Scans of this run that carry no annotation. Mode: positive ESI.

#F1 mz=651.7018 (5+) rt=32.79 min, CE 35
- 1998.281	17
- 1991.405	96
- 1975.647	36
- 1961.884	21
- 1914.065	26
- 1870.006	100
- 1852.446	17
- 754.861	24
- 750.502	20
- 746.448	22
- 722.897	70
- 718.628	34
- 694.247	31
- 690.439	29
- 689.751	36
- 641.771	55
- 629.908	40
- 626.334	56
- 603.968	29
- 597.444	53
- 575.074	29
- 414.567	35

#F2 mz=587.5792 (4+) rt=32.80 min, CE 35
- 1999.982	4
- 1995.696	19
- 1991.815	13
- 1984.835	7
- 1980.280	4
- 1975.530	10
- 1952.281	10
- 1834.928	6
- 740.433	100
- 739.791	58
- 734.788	7
- 702.015	15
- 701.407	8
- 658.685	11
- 620.855	20
- 578.872	6
- 576.758	6
- 572.138	5
- 556.018	7
- 555.279	39
- 550.902	10
- 506.710	5

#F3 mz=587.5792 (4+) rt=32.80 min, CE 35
- 1994.903	7
- 1992.551	6
- 1979.843	6
- 1957.108	5
- 1921.614	6
- 1834.405	4
- 740.835	4
- 739.932	100
- 734.631	6
- 733.811	4
- 701.645	24
- 658.802	10
- 647.181	6
- 620.603	13
- 579.352	5
- 576.456	5
- 575.351	6
- 555.231	30
- 550.939	8
- 549.828	5
- 526.674	6
- 431.808	4

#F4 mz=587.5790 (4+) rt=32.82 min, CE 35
- 1999.101	12
- 1986.499	8
- 1976.412	8
- 1974.612	6
- 1973.011	10
- 1970.620	6
- 1967.849	7
- 1964.333	6
- 1956.183	10
- 1947.759	8
- 1944.398	25
- 1887.299	21
- 740.084	100
- 734.094	7
- 701.654	34
- 658.601	6
- 621.181	7
- 620.557	16
- 579.175	6
- 576.685	7
- 555.235	33
- 550.469	9

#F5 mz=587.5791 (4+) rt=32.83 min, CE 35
- 1998.360	14
- 1987.501	6
- 1985.864	17
- 1961.567	6
- 1918.802	6
- 1910.011	8
- 1898.231	10
- 740.467	100
- 739.735	45
- 734.279	9
- 701.809	37
- 658.685	7
- 620.834	17
- 579.300	8
- 577.080	8
- 576.473	6
- 572.034	9
- 555.278	53
- 551.461	7
- 550.601	6
- 526.691	10
- 431.708	7

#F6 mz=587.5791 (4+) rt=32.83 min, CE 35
- 1996.973	4
- 1989.425	6
- 1981.069	20
- 1974.925	21
- 1955.222	10
- 1928.691	4
- 739.951	100
- 734.112	10
- 701.736	30
- 658.646	12
- 647.152	7
- 620.795	20
- 579.012	3
- 576.696	16
- 572.124	5
- 555.839	6
- 555.152	30
- 550.783	6
- 549.968	7
- 526.476	5
- 506.763	4
- 431.904	9

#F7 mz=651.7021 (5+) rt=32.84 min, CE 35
- 1997.998	23
- 1996.766	25
- 1995.732	19
- 1990.139	35
- 1985.090	100
- 1978.576	16
- 1974.238	90
- 1970.065	53
- 1963.234	21
- 1958.993	17
- 1953.005	52
- 1925.152	34
- 1907.994	40
- 1900.380	31
- 1893.875	61
- 789.730	17
- 723.220	24
- 642.726	19
- 641.497	29
- 625.979	63
- 604.297	31
- 600.646	25

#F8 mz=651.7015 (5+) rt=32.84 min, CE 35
- 1994.450	8
- 1992.390	22
- 1987.667	10
- 1984.757	11
- 1984.000	100
- 1982.800	26
- 1981.075	11
- 1979.879	55
- 1976.736	24
- 1963.368	26
- 1952.303	36
- 1946.277	9
- 1945.475	9
- 1944.217	12
- 1941.848	33
- 1939.472	9
- 1894.630	90
- 1851.820	11
- 1849.494	9
- 1008.008	9
- 754.937	11
- 414.433	12

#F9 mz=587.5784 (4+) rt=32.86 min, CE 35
- 1997.412	5
- 1995.321	12
- 1989.536	17
- 1984.432	16
- 1975.684	8
- 1951.206	4
- 1940.311	5
- 740.635	28
- 739.935	100
- 734.766	5
- 733.837	5
- 702.143	9
- 701.535	13
- 658.727	11
- 620.752	13
- 576.510	14
- 572.381	6
- 558.596	4
- 555.242	37
- 551.031	12
- 550.054	6
- 526.544	5

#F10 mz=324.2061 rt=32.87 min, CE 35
- 268.185	100

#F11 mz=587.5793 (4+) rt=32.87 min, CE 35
- 1990.127	4
- 1959.464	3
- 1941.214	3
- 1873.961	5
- 740.102	100
- 733.911	5
- 701.646	29
- 658.770	8
- 647.303	5
- 620.724	12
- 577.235	3
- 576.607	4
- 574.928	4
- 572.424	5
- 555.146	32
- 550.823	9
- 549.817	4
- 526.875	5
- 526.217	3
- 479.394	3
- 431.737	5

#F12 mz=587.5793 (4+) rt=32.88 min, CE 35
- 1975.031	18
- 1962.462	6
- 1945.413	16
- 745.788	4
- 740.421	100
- 739.763	65
- 734.362	4
- 702.372	11
- 701.683	24
- 658.544	16
- 647.434	4
- 620.959	28
- 579.251	8
- 576.999	10
- 576.379	9
- 572.424	8
- 555.368	70
- 550.899	10
- 526.742	14
- 519.651	5
- 506.929	6
- 431.878	6

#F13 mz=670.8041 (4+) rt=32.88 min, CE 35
- 1998.356	85
- 1994.723	32
- 1992.157	19
- 1990.998	24
- 1989.666	28
- 1974.909	46
- 1963.077	72
- 1940.523	45
- 1893.002	38
- 1883.877	22
- 877.272	98
- 868.634	39
- 845.665	18
- 772.077	30
- 691.121	34
- 653.377	30
- 647.982	38
- 646.505	18
- 611.013	25
- 606.832	16
- 605.422	18
- 465.046	100

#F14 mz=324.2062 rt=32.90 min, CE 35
- 268.129	100
- 212.030	4

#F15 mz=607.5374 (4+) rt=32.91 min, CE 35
- 1997.764	12
- 1995.430	19
- 1977.237	12
- 1963.921	58
- 1952.576	100
- 1919.125	12
- 1910.693	14
- 1900.783	37
- 1870.682	25
- 868.559	24
- 837.266	17
- 781.153	27
- 780.445	60
- 771.438	22
- 755.380	30
- 724.130	42
- 715.064	53
- 587.410	19
- 558.991	31
- 558.235	27
- 520.815	14
- 514.800	27

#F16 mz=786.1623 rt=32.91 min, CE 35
- 777.665	16
- 776.601	12
- 775.568	7
- 773.163	5
- 770.051	30
- 765.657	5
- 761.827	12
- 734.017	8
- 729.237	4
- 727.034	6
- 654.271	8
- 635.366	7
- 622.006	4
- 620.914	7
- 585.253	5
- 454.160	4
- 439.155	62
- 433.311	4
- 426.253	6
- 421.350	5
- 348.159	100
- 295.062	5

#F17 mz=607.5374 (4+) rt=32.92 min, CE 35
- 1995.592	4
- 1986.034	100
- 1961.346	37
- 1935.634	7
- 1914.027	6
- 1912.519	6
- 1883.443	6
- 1847.878	3
- 1791.007	3
- 780.709	7
- 755.521	6
- 723.980	4
- 715.088	4
- 558.470	3

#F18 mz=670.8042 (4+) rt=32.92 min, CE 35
- 1999.429	58
- 1998.211	9
- 1996.991	57
- 1995.777	5
- 1991.375	9
- 1985.255	14
- 1974.516	27
- 1973.302	90
- 1966.611	100
- 1963.489	5
- 1957.693	27
- 1949.141	9
- 1948.320	6
- 1945.012	14
- 1944.406	5
- 1920.103	9
- 1881.991	5
- 1863.006	10
- 1828.659	4
- 877.461	6
- 607.079	5
- 465.154	5

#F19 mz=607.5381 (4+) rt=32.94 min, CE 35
- 1999.558	12
- 1996.756	11
- 1992.949	25
- 1986.843	9
- 1986.025	7
- 1980.234	13
- 1979.150	10
- 1975.486	10
- 1969.965	8
- 1969.104	8
- 1968.338	11
- 1957.828	100
- 1951.996	21
- 1934.149	10
- 1928.400	32
- 1926.003	64
- 1880.374	39
- 1834.380	25
- 780.836	18
- 755.508	10
- 724.294	7
- 558.448	11

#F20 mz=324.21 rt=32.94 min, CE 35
- 268.113	100
- 212.150	4

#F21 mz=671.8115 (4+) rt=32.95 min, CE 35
- 1991.590	100
- 1989.863	56
- 1988.177	29
- 1982.536	81
- 1980.596	23
- 1977.120	21
- 1975.530	20
- 1973.025	40
- 1947.670	31
- 1944.846	32
- 1907.099	32
- 1895.956	31
- 1874.273	68
- 1837.358	30
- 1788.924	23
- 1141.517	34
- 878.071	34
- 846.589	68
- 803.941	37
- 755.168	22
- 706.829	25
- 464.870	23

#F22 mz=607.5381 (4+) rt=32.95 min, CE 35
- 1997.080	68
- 1994.727	49
- 1991.848	21
- 1986.989	66
- 1982.749	19
- 1972.717	16
- 1965.491	70
- 1935.493	38
- 1929.672	16
- 1880.517	100
- 1846.814	19
- 868.486	31
- 780.609	80
- 755.468	48
- 724.219	42
- 715.190	54
- 706.940	20
- 587.708	27
- 558.466	46
- 520.648	20
- 514.823	21
- 435.062	27

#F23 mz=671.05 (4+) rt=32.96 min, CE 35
- 1999.939	36
- 1995.260	29
- 1990.474	57
- 1987.618	34
- 1985.505	21
- 1981.705	15
- 1978.672	36
- 1971.110	23
- 1967.961	17
- 1964.475	17
- 1939.090	24
- 1890.666	24
- 1838.676	100
- 878.125	18
- 877.270	35
- 868.832	19
- 845.748	13
- 772.265	11
- 690.963	13
- 647.801	12
- 605.420	12
- 464.962	40

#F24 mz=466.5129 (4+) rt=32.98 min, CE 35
- 802.931	3
- 761.470	3
- 710.502	9
- 702.200	7
- 588.324	6
- 581.724	4
- 579.368	7
- 573.622	3
- 572.988	5
- 563.785	6
- 545.654	100
- 539.682	9
- 517.262	3
- 508.010	16
- 458.053	6
- 455.757	13
- 453.163	4
- 441.524	4
- 425.102	9
- 388.096	8
- 382.167	21

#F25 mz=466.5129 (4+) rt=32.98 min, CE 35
- 761.133	4
- 710.691	8
- 702.401	6
- 588.419	11
- 582.168	3
- 581.506	6
- 579.281	8
- 573.553	5
- 563.950	15
- 545.798	100
- 539.605	14
- 535.455	4
- 508.015	9
- 457.833	5
- 456.142	6
- 451.254	5
- 437.477	5
- 431.437	3
- 425.901	3
- 425.087	10
- 388.205	5
- 382.207	16

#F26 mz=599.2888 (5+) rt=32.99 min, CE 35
- 1991.836	16
- 1983.765	24
- 1973.648	45
- 1963.028	45
- 1958.594	19
- 1954.613	42
- 1933.920	15
- 877.178	42
- 689.365	18
- 685.024	32
- 657.256	100
- 652.807	37
- 628.817	33
- 592.162	20
- 588.941	23
- 587.604	54
- 564.456	21
- 559.869	16
- 551.678	18
- 548.215	25
- 532.408	23
- 414.491	87

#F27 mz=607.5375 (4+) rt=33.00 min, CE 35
- 1993.617	31
- 1989.755	37
- 1979.510	100
- 1977.676	11
- 1965.769	12
- 1957.540	13
- 1946.538	39
- 1945.600	15
- 1926.616	23
- 1908.910	12
- 1898.115	12
- 868.554	30
- 781.415	10
- 780.596	81
- 771.800	11
- 755.473	32
- 724.004	34
- 715.582	12
- 714.974	11
- 587.465	17
- 558.506	19
- 514.745	13

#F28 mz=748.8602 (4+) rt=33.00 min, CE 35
- 1999.106	25
- 1996.116	88
- 1993.461	15
- 1988.082	47
- 1981.661	95
- 1980.011	13
- 1958.942	31
- 1957.813	30
- 1952.354	12
- 1942.151	19
- 955.681	14
- 949.898	25
- 877.169	100
- 875.936	21
- 789.414	16
- 740.657	24
- 736.000	13
- 725.884	15
- 709.585	27
- 684.815	14
- 621.106	44
- 612.319	23

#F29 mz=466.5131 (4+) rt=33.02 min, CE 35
- 802.630	3
- 761.197	4
- 744.848	5
- 710.709	10
- 702.236	5
- 588.387	9
- 581.718	7
- 579.300	10
- 573.442	7
- 567.935	4
- 564.155	7
- 546.231	20
- 545.588	100
- 539.625	9
- 507.964	16
- 458.029	10
- 455.872	10
- 441.574	7
- 431.144	6
- 425.255	14
- 388.074	9
- 382.148	15

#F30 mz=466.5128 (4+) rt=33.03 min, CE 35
- 1863.693	5
- 1771.730	4
- 1741.410	3
- 761.611	3
- 710.707	11
- 646.540	4
- 588.494	9
- 581.299	4
- 579.401	4
- 573.283	10
- 564.725	3
- 563.988	9
- 545.706	100
- 539.656	8
- 507.755	6
- 457.927	5
- 455.205	4
- 452.967	4
- 425.083	13
- 388.064	10
- 382.127	15
- 230.140	3

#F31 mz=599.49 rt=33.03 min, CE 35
- 592.141	28
- 589.293	85
- 587.849	100
- 586.624	10
- 585.682	10
- 581.555	8
- 579.683	10
- 577.287	9
- 564.329	34
- 561.765	7
- 560.080	41
- 557.479	8
- 553.745	10
- 551.753	50
- 548.366	44
- 532.508	26
- 521.797	7
- 483.275	11
- 479.906	13
- 369.050	11
- 365.357	6
- 241.095	6

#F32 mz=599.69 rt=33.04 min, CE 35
- 592.516	8
- 591.846	8
- 589.017	41
- 587.761	60
- 585.428	7
- 583.772	6
- 582.251	6
- 577.189	8
- 564.875	42
- 564.219	23
- 560.467	11
- 559.860	29
- 555.793	7
- 551.575	22
- 548.306	14
- 544.537	6
- 532.788	36
- 480.030	8
- 415.274	21
- 414.400	100
- 369.280	13
- 241.060	8

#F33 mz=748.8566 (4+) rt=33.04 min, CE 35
- 1990.129	13
- 1985.895	20
- 1982.283	12
- 1980.233	19
- 1975.596	29
- 1971.398	28
- 1969.142	28
- 1956.222	11
- 1907.099	100
- 1819.331	18
- 955.896	11
- 877.959	15
- 877.161	61
- 869.938	12
- 868.737	12
- 795.325	36
- 780.789	16
- 709.374	12
- 695.219	12
- 684.656	20
- 621.180	42
- 612.027	22

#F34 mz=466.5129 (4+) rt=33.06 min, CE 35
- 761.078	4
- 744.696	4
- 710.716	11
- 646.115	5
- 588.884	5
- 588.089	3
- 582.844	4
- 581.761	4
- 579.372	7
- 573.307	6
- 564.129	7
- 557.962	3
- 545.727	100
- 539.566	8
- 517.217	4
- 507.975	17
- 455.650	4
- 451.536	4
- 437.022	4
- 425.107	8
- 388.257	11
- 382.018	11

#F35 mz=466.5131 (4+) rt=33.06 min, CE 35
- 761.205	8
- 710.810	8
- 702.266	5
- 646.336	5
- 588.489	5
- 582.179	4
- 579.203	7
- 573.744	3
- 572.933	5
- 564.131	8
- 546.873	3
- 545.656	100
- 539.606	11
- 508.062	17
- 457.873	7
- 455.915	11
- 453.109	5
- 441.517	5
- 431.120	4
- 425.158	9
- 388.230	10
- 382.275	16

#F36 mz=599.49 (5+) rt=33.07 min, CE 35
- 1997.887	9
- 1987.703	16
- 1986.137	8
- 1977.143	15
- 1948.152	100
- 1946.731	9
- 1934.404	19
- 1929.660	10
- 1920.640	8
- 877.191	16
- 868.682	8
- 685.062	9
- 657.266	40
- 652.899	15
- 628.654	15
- 587.844	20
- 564.441	15
- 560.230	10
- 551.513	11
- 548.275	15
- 532.426	11
- 414.470	31

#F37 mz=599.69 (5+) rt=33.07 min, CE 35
- 1996.607	48
- 1993.694	56
- 1992.739	34
- 1976.844	24
- 1964.571	72
- 1963.457	24
- 1944.323	36
- 1912.470	23
- 1905.046	44
- 1895.579	29
- 1889.840	100
- 877.156	35
- 685.002	43
- 657.308	73
- 652.820	22
- 628.594	42
- 624.505	32
- 589.259	21
- 587.726	63
- 560.460	31
- 559.779	23
- 414.573	93

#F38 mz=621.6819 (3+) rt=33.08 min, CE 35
- 1851.358	11
- 868.202	6
- 859.979	5
- 859.304	13
- 818.763	24
- 817.780	100
- 809.676	6
- 808.885	13
- 802.634	3
- 762.166	5
- 761.267	36
- 710.460	5
- 646.203	3
- 610.588	10
- 581.879	4
- 516.958	3
- 230.124	3

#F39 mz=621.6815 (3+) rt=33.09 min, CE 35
- 868.354	5
- 859.689	8
- 858.922	8
- 818.778	12
- 817.825	100
- 809.753	4
- 808.885	9
- 762.180	9
- 761.245	32
- 710.753	6
- 646.074	4
- 610.615	4
- 604.767	3
- 588.387	6
- 581.671	7
- 517.008	4

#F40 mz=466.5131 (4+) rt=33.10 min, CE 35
- 761.304	4
- 711.240	3
- 710.479	5
- 702.356	3
- 588.376	5
- 579.883	5
- 579.273	5
- 573.317	10
- 563.960	5
- 545.737	100
- 539.756	11
- 508.672	3
- 507.943	12
- 458.081	7
- 455.791	6
- 431.173	3
- 425.177	11
- 388.114	6
- 382.106	18

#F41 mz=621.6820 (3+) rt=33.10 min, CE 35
- 1862.244	7
- 868.096	5
- 860.356	5
- 859.273	21
- 850.970	9
- 831.481	4
- 818.640	16
- 817.754	100
- 802.908	5
- 762.016	11
- 761.311	47
- 697.537	4
- 646.457	5
- 629.247	5
- 610.042	13
- 607.643	6
- 601.750	5
- 600.001	4
- 582.093	4
- 573.482	8
- 343.377	7
- 325.196	5

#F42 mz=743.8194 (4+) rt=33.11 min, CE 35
- 1998.488	15
- 1993.888	4
- 1992.736	6
- 1991.210	6
- 1987.922	26
- 1973.902	42
- 1962.095	11
- 1954.253	4
- 1947.655	10
- 1943.465	6
- 1937.700	16
- 1924.836	7
- 1921.681	13
- 1911.901	4
- 1018.556	4
- 949.028	7
- 916.417	6
- 719.738	100
- 715.430	29
- 695.216	8
- 691.480	4
- 690.761	13

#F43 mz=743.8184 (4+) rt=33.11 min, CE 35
- 1993.051	13
- 1990.225	31
- 1986.599	7
- 1984.174	20
- 1979.961	17
- 1973.525	7
- 1971.623	67
- 1965.104	37
- 1961.108	5
- 1935.358	3
- 1924.158	5
- 1892.238	4
- 1851.866	4
- 916.549	8
- 877.808	4
- 719.971	100
- 719.328	12
- 715.891	5
- 715.135	23
- 710.952	4
- 695.332	13
- 690.706	14

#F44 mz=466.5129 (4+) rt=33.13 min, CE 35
- 761.363	3
- 710.776	7
- 702.105	4
- 646.281	5
- 588.407	5
- 579.397	7
- 573.254	5
- 564.055	7
- 545.729	100
- 539.796	11
- 507.971	14
- 458.043	6
- 455.742	10
- 441.654	3
- 431.323	4
- 425.190	10
- 388.141	9
- 382.176	15

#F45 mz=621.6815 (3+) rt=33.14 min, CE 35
- 1854.084	5
- 1776.253	3
- 859.761	8
- 858.993	7
- 850.854	3
- 818.583	12
- 817.825	100
- 809.660	3
- 808.908	8
- 761.189	29
- 711.141	4
- 710.482	3
- 610.048	8
- 607.336	3
- 588.392	5
- 581.650	3

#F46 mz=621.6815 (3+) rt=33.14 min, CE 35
- 1851.816	9
- 868.314	6
- 860.217	4
- 859.272	14
- 841.941	4
- 818.262	100
- 817.532	70
- 809.808	6
- 808.937	19
- 762.115	13
- 761.332	63
- 752.296	6
- 710.459	9
- 653.880	3
- 610.291	8
- 607.247	10
- 588.190	3
- 582.241	4
- 581.334	7
- 563.853	4
- 516.964	4
- 230.201	4

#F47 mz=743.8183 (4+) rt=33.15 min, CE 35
- 1991.566	6
- 1979.270	22
- 1975.680	8
- 1930.345	11
- 1911.818	4
- 949.167	5
- 916.356	4
- 719.784	100
- 715.338	25
- 695.278	12
- 690.983	13

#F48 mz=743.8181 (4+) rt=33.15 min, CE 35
- 1995.408	15
- 1981.316	8
- 1897.773	13
- 948.998	4
- 916.452	5
- 719.798	100
- 715.772	10
- 715.157	18
- 710.954	6
- 695.133	8
- 690.714	10

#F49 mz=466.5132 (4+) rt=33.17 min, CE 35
- 710.764	8
- 702.498	6
- 588.462	7
- 579.214	11
- 573.297	6
- 564.145	5
- 545.715	100
- 540.054	13
- 508.749	6
- 507.887	17
- 458.014	5
- 455.838	10
- 431.258	6
- 425.281	15
- 388.175	8
- 382.099	21

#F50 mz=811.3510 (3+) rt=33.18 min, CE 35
- 1993.566	100
- 1980.054	20
- 1977.974	13
- 1969.515	10
- 1963.342	35
- 1962.331	16
- 1960.166	30
- 1958.184	11
- 1954.357	19
- 1942.453	11
- 1925.269	23
- 1876.391	12
- 1812.911	22
- 1037.299	12
- 1031.804	11
- 977.548	12
- 894.021	14
- 876.503	18
- 799.815	39
- 779.154	75
- 773.199	58
- 747.405	15

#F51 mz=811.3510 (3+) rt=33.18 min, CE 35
- 1995.660	14
- 1992.302	13
- 1988.606	9
- 1981.074	9
- 1979.671	7
- 1975.622	20
- 1971.177	11
- 1968.001	47
- 1965.400	7
- 1961.789	16
- 1960.214	9
- 1958.203	7
- 1952.263	100
- 1950.397	8
- 1928.692	11
- 1926.274	8
- 1920.931	26
- 1891.353	20
- 876.571	7
- 799.932	9
- 778.993	40
- 772.770	13

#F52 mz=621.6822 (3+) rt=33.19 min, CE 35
- 1792.150	5
- 859.735	15
- 858.952	8
- 850.927	5
- 850.239	3
- 818.683	11
- 817.800	100
- 808.857	16
- 802.580	3
- 762.178	4
- 761.272	43
- 710.749	6
- 646.014	3
- 610.337	4
- 588.389	13
- 582.121	5
- 581.358	5
- 573.209	3
- 564.189	4
- 563.456	3
- 517.101	6
- 343.342	4

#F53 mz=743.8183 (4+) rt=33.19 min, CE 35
- 1994.938	12
- 1994.024	11
- 1991.186	21
- 1985.934	12
- 1984.277	18
- 1973.909	15
- 1970.750	20
- 1967.122	12
- 1963.855	9
- 1960.676	37
- 1949.890	8
- 1946.346	28
- 1938.238	8
- 1927.617	8
- 1881.721	14
- 1859.880	11
- 1766.714	8
- 720.361	34
- 719.713	100
- 715.701	32
- 711.242	16
- 690.527	13

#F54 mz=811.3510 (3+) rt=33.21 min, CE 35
- 1991.515	19
- 1988.376	17
- 1961.318	8
- 1953.474	7
- 1947.020	13
- 1841.020	7
- 1830.163	9
- 978.525	7
- 977.479	19
- 876.533	9
- 800.002	37
- 794.176	10
- 779.147	100
- 773.479	25
- 767.079	10
- 747.456	8
- 728.546	7
- 679.724	13
- 664.469	9
- 646.443	8
- 615.538	9
- 608.546	11

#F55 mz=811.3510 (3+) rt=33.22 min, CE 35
- 1999.175	16
- 1998.390	47
- 1992.966	24
- 1985.640	100
- 1983.138	12
- 1977.243	23
- 1974.111	41
- 1971.157	16
- 1954.182	18
- 1951.276	55
- 1917.047	12
- 1895.418	34
- 1893.082	11
- 1822.844	11
- 1790.969	26
- 1031.942	12
- 977.488	19
- 800.043	29
- 778.910	79
- 773.131	24
- 747.559	12
- 728.415	12

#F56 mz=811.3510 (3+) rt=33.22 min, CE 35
- 1998.432	13
- 1992.193	39
- 1988.144	32
- 1984.420	31
- 1981.156	35
- 1976.185	13
- 1960.491	15
- 1932.244	35
- 1726.667	36
- 1199.749	11
- 1096.255	15
- 977.590	15
- 973.706	11
- 876.466	15
- 843.954	14
- 800.117	25
- 793.935	11
- 779.819	22
- 779.103	100
- 773.287	57
- 747.282	13
- 680.174	14

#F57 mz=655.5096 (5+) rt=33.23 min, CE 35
- 1999.702	49
- 1992.589	29
- 1986.868	46
- 1971.996	49
- 1961.491	22
- 1953.061	29
- 1945.153	21
- 1915.988	38
- 1862.736	25
- 779.019	70
- 774.464	100
- 770.530	20
- 769.864	96
- 765.642	38
- 758.198	26
- 645.321	23
- 620.390	42
- 619.729	33
- 612.757	28
- 609.515	22
- 606.613	38
- 605.675	25

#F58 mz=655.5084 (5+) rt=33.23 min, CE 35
- 1996.787	18
- 1967.934	19
- 1961.736	24
- 1957.769	32
- 1931.611	19
- 1930.926	85
- 778.894	43
- 774.433	66
- 769.857	100
- 765.552	40
- 757.992	17
- 723.049	33
- 694.619	31
- 666.148	16
- 620.737	33
- 619.836	51
- 616.328	30
- 612.717	64
- 609.313	28
- 605.614	20
- 603.290	24
- 583.201	30

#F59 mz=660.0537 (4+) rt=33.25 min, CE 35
- 1994.586	13
- 1941.733	7
- 856.190	55
- 855.458	46
- 847.193	25
- 831.391	16
- 794.466	7
- 758.212	9
- 757.487	41
- 751.635	11
- 746.023	7
- 719.370	28
- 676.714	60
- 647.443	8
- 633.817	21
- 611.278	10
- 600.472	11
- 596.203	12
- 590.906	40
- 466.122	7
- 464.980	100
- 455.922	8

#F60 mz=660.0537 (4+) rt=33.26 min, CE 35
- 1977.381	14
- 1957.996	61
- 856.712	32
- 855.774	100
- 847.114	43
- 838.610	12
- 831.687	14
- 757.438	49
- 751.723	12
- 745.968	14
- 719.755	32
- 719.031	16
- 677.365	18
- 676.688	41
- 633.818	47
- 611.303	14
- 600.461	18
- 595.937	20
- 591.030	49
- 465.548	36
- 464.939	88
- 456.005	15

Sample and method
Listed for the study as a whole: food metagenome, blank sample
Acquired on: LTQ-FT (Thermo Fisher Scientific)
Sample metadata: food: Liquid milk; organism: food metagenome
Project: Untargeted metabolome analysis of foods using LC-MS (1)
